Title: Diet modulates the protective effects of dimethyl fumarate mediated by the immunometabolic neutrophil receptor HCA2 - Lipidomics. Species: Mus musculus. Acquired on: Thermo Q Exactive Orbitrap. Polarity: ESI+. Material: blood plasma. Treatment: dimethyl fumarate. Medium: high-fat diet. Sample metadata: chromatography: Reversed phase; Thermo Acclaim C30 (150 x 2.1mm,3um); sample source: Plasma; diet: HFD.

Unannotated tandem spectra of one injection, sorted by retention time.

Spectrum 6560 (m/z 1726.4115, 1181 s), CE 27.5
153.300	30
155.054	34
227.679	35
242.421	32
369.218	38
543.205	42
599.510	60
621.494	88
622.496	75
623.508	64
645.489	262
646.494	75
773.363	46
823.679	239
824.689	162
849.709	52
899.725	141
900.716	87
925.728	999
926.731	549
954.996	52
1381.773	54

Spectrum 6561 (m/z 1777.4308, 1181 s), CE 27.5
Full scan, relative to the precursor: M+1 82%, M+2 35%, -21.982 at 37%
138.032	76
142.173	81
146.097	77
192.457	104
210.259	87
223.920	105
410.019	119
599.514	121
621.482	184
645.491	388
671.505	175
823.690	200
873.700	353
899.712	183
925.732	389
926.728	333
975.744	999
976.746	705
996.715	136
1309.204	157
1557.345	211

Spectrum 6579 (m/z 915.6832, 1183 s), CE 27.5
72.623	193
91.950	999
96.774	220
119.217	240
175.773	206

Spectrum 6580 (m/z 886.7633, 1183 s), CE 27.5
84.974	203
91.950	999
131.143	227
187.949	211
223.155	198
471.437	198
590.903	210
711.649	220
851.133	240

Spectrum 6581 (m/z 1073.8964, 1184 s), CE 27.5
86.097	76
91.947	61
91.953	173
138.990	42
171.014	43
184.074	999
408.430	50
542.404	54
725.146	50
784.396	48

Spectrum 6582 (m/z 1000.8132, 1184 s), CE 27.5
91.950	999
95.086	354
126.999	295
160.966	261
180.978	299
199.020	266
503.355	302

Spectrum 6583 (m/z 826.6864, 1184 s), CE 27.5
91.951	999
124.161	224
199.062	274
537.216	231
678.326	229
690.262	236

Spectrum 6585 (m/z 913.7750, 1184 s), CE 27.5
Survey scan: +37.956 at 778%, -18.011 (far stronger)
91.949	999
100.895	279
110.885	293
147.049	249
294.297	232
297.868	238
462.806	335
520.512	342
600.430	306
631.887	314
772.425	313
843.094	304
864.621	320

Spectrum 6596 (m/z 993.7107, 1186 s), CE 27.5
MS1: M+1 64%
91.950	215
102.859	48
136.173	45
168.868	64
182.922	53
277.142	63
529.369	57
599.505	102
621.491	131
645.482	83
647.512	64
925.728	999

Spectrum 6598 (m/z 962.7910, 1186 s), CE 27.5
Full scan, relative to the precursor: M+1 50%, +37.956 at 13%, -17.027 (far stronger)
91.949	999
91.954	947
334.219	588
336.991	635

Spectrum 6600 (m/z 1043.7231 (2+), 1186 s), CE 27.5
180.976	49
671.510	87
975.745	999
1984.701	83

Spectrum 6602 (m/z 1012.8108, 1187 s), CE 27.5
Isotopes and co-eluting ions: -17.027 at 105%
91.951	999
98.036	164
270.843	156
278.949	155
364.941	169
747.739	169
